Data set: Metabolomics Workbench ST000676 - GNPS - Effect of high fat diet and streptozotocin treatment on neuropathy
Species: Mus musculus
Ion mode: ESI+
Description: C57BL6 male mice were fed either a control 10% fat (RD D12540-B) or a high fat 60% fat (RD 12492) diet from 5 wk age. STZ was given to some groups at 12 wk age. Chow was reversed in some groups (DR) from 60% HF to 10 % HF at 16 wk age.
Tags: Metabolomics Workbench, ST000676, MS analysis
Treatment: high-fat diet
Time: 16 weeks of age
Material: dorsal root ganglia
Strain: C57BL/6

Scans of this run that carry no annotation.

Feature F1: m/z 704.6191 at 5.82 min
86.0976 (3)  125.0002 (7)  166.0630 (1)  184.0729 (100)  185.0755 (44)  503.5010 (1)  627.4941 (1)  686.5663 (15)
702.3300 (7)

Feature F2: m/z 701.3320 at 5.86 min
184.0733 (19)  313.2683 (2)  521.5174 (2)  539.4781 (1)  539.5141 (3)  575.5022 (100)  683.5418 (3)

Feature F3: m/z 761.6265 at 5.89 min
184.0730 (27)  185.0783 (2)  576.5038 (10)  577.5173 (5)  604.5411 (2)  620.5284 (5)  703.5704 (100)

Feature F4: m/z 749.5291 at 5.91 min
184.0732 (30)  185.0797 (7)  239.2353 (2)  298.3484 (9)  313.2784 (2)  339.2891 (6)  422.4032 (6)  564.5176 (8)
577.5168 (100)  577.5591 (5)  691.5368 (4)

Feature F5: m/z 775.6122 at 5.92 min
59.0688 (2)  184.0758 (1)  298.3530 (7)  299.3414 (2)  313.2774 (3)  313.2903 (1)  314.2892 (12)  328.3518 (7)
329.3526 (4)  339.2804 (9)  339.3086 (8)  340.2990 (15)  578.5079 (3)  578.5332 (28)  590.5034 (17)  590.5427 (6)
596.5208 (4)  596.5411 (11)  603.5255 (21)  649.5198 (1)  758.5825 (4)  775.6091 (100)

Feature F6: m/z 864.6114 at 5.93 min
184.0727 (10)  603.5354 (2)  604.5373 (14)  677.5383 (3)  677.5630 (2)  678.5565 (7)  679.5566 (60)  806.5651 (100)

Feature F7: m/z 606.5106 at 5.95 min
310.3317 (1)  328.3559 (100)  588.5393 (3)  606.5026 (38)

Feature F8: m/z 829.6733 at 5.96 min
184.0728 (11)  225.9773 (2)  603.5145 (1)  627.5373 (7)  630.5334 (2)  630.5679 (1)  644.5256 (1)  644.5555 (2)
646.4742 (4)  646.5034 (2)  651.5049 (1)  651.5490 (1)  657.5404 (1)  688.4352 (1)  714.6236 (1)  770.4752 (4)
770.5042 (1)  812.5460 (10)  829.6650 (100)

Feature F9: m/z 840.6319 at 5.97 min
184.0732 (9)  341.3020 (2)  563.5344 (4)  627.5383 (2)  651.5294 (59)  653.5414 (16)  654.5427 (27)  655.5540 (100)
697.5215 (2)  698.5249 (6)  699.5202 (47)  782.5644 (46)  823.5538 (8)  823.5985 (1)

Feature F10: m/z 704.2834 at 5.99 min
86.0979 (1)  124.9998 (3)  184.0734 (100)  185.0758 (17)  563.5012 (1)  686.5682 (3)  702.3279 (2)

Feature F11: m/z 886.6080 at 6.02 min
207.9958 (5)  262.2473 (3)  283.0194 (12)  284.0230 (3)  339.2839 (3)  457.1934 (3)  604.5259 (6)  608.5616 (5)
608.5917 (3)  626.5367 (3)  626.5790 (9)  626.6090 (3)  627.5304 (3)  644.5882 (5)  699.5632 (3)  700.5209 (3)
701.5467 (100)  701.6143 (10)  739.4522 (5)  739.4805 (5)  754.6013 (3)  772.6312 (5)  788.6404 (54)  799.5350 (4)
806.6456 (11)  826.4938 (17)  852.5598 (4)  869.5690 (3)

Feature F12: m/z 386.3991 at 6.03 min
58.0673 (1)  81.0728 (1)  85.0676 (1)  135.1159 (1)  147.1209 (1)  161.1315 (2)  175.1496 (1)  215.1842 (1)
243.2099 (1)  247.2390 (1)  259.2456 (1)  273.2512 (1)  282.3159 (11)  284.3312 (21)  293.1849 (1)  295.2015 (1)
296.3279 (1)  300.3255 (19)  368.3529 (3)  368.3880 (27)  369.3511 (28)  386.3976 (100)

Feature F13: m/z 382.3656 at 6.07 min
56.0528 (6)  58.0684 (8)  74.0612 (11)  85.1009 (5)  85.1100 (5)  102.1314 (8)  282.3129 (82)  296.3304 (100)
296.3512 (14)  322.3347 (14)  322.3541 (21)  340.3571 (72)  340.3730 (43)  347.3023 (5)

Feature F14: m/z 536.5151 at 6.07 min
59.0653 (15)  88.1134 (1)  266.1661 (3)  281.0555 (3)  299.3499 (2)  326.0412 (3)  478.4452 (8)  503.1000 (2)
519.1423 (8)  536.5159 (100)

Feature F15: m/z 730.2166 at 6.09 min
124.9983 (4)  184.0729 (100)  185.0778 (7)  589.5486 (3)  705.5823 (3)  727.5663 (2)

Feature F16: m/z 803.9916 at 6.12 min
153.1288 (4)  184.0733 (87)  184.0933 (4)  413.2614 (6)  413.2775 (45)  413.4090 (3)  603.5111 (11)  604.5317 (49)
604.5760 (4)  605.5187 (8)  605.6229 (15)  618.5319 (42)  618.5612 (100)  688.6165 (28)  688.6489 (27)  745.5801 (13)
782.5638 (35)  783.5532 (38)  783.6093 (26)  784.5649 (35)

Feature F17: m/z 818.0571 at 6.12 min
125.0014 (1)  146.9831 (1)  184.0733 (28)  185.0807 (1)  478.3305 (2)  513.2285 (2)  550.3344 (3)  551.3321 (3)
623.4945 (3)  624.5152 (1)  628.5306 (4)  628.5600 (1)  629.5460 (13)  630.5538 (1)  630.5818 (1)  632.5560 (7)
645.4874 (13)  646.4951 (10)  676.5285 (3)  732.5475 (2)  732.5787 (1)  759.5692 (6)  760.6009 (1)  769.4711 (17)
770.4761 (12)  801.5207 (1)  801.5539 (1)  801.5760 (3)  806.5677 (100)  807.5718 (86)  808.5663 (1)  808.5892 (3)
818.0540 (26)

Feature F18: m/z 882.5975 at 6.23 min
184.0732 (11)  605.5482 (37)  782.5696 (4)  865.5757 (5)  882.5979 (100)

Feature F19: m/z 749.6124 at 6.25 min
124.9989 (4)  184.0729 (100)  185.0772 (7)  361.2730 (8)  362.2735 (9)  388.2649 (5)  389.2581 (4)  563.5527 (5)
564.5463 (71)  608.5208 (5)  608.5374 (16)  717.6158 (4)  739.5635 (7)

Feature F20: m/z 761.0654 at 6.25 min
125.0007 (4)  184.0739 (100)  185.0768 (28)  186.0781 (13)  563.5404 (3)  581.5510 (2)  758.1451 (2)

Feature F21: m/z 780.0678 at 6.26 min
146.9796 (6)  184.0742 (38)  185.0754 (12)  575.4885 (13)  592.5284 (3)  593.5389 (7)  597.4803 (42)  597.5182 (3)
624.5078 (14)  721.4788 (90)  721.5351 (10)  721.5740 (12)  758.5687 (83)  758.6125 (19)  759.5256 (6)  759.5777 (100)
760.5845 (83)  760.6367 (4)  780.0593 (4)

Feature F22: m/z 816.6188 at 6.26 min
184.0736 (13)  629.5550 (1)  630.5584 (1)  631.5515 (11)  675.5307 (1)  758.5701 (100)  816.6125 (31)

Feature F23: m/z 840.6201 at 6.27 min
184.0735 (2)  563.5393 (1)  581.5513 (1)  655.5657 (14)  699.5349 (100)  760.6312 (1)  782.5720 (18)

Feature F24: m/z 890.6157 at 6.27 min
184.0724 (8)  611.6029 (2)  611.6943 (1)  613.5519 (100)  629.5671 (2)  630.5551 (11)  630.6093 (2)  699.5446 (3)
705.5881 (24)  758.5438 (1)  759.5743 (3)  759.6033 (1)  776.6373 (1)  790.6560 (1)  792.6400 (2)  792.6809 (5)
810.6740 (1)  830.5228 (2)  832.5830 (89)  872.6081 (1)  873.5859 (29)

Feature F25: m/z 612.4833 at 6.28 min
167.0445 (6)  177.0857 (6)  205.0876 (9)  223.0996 (32)  225.1190 (12)  251.0914 (45)  266.2859 (8)  269.1026 (100)
287.1212 (8)  355.0681 (2)  444.1724 (13)  444.1952 (5)  477.3954 (35)  499.2374 (19)  500.2469 (45)  521.3768 (5)
539.3927 (83)  539.4154 (29)  556.2836 (3)  556.3068 (22)  556.4384 (6)  577.4709 (23)  594.5729 (72)  594.6044 (24)
612.4886 (77)

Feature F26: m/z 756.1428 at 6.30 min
125.0037 (12)  184.0716 (100)  185.0786 (2)  264.2583 (5)  572.4434 (7)  576.5792 (4)  583.5548 (4)  615.5358 (15)
738.6212 (25)

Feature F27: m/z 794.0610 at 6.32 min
184.0728 (2)  341.2985 (1)  352.2871 (1)  355.2910 (1)  605.5547 (4)  606.5538 (31)  607.5574 (29)  608.5582 (100)
609.5620 (7)  624.4954 (2)  650.5273 (3)  651.5295 (5)  652.5310 (15)  758.5647 (1)  794.0505 (1)

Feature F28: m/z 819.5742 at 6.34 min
170.0519 (3)  184.0740 (20)  184.0877 (3)  185.0829 (2)  410.4290 (22)  410.4489 (11)  632.5704 (2)  634.6015 (20)
650.4992 (4)  650.5237 (36)  718.5969 (7)  732.5403 (23)  732.6053 (9)  741.4953 (5)  761.5360 (2)  761.5742 (18)
761.6085 (11)  808.5381 (2)  808.5805 (100)

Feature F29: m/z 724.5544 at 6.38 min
263.2329 (1)  306.2771 (1)  335.2617 (2)  337.2731 (100)  339.2853 (4)  386.2414 (2)  388.2602 (52)  460.2801 (6)
462.3038 (2)  565.4935 (2)  583.5060 (40)  706.5078 (3)  722.1908 (1)

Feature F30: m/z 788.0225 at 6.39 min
124.9999 (6)  184.0738 (100)  185.0772 (30)  186.0781 (26)  352.2926 (4)  579.5158 (4)  579.5421 (8)  603.5354 (77)
769.6065 (3)  785.0693 (5)
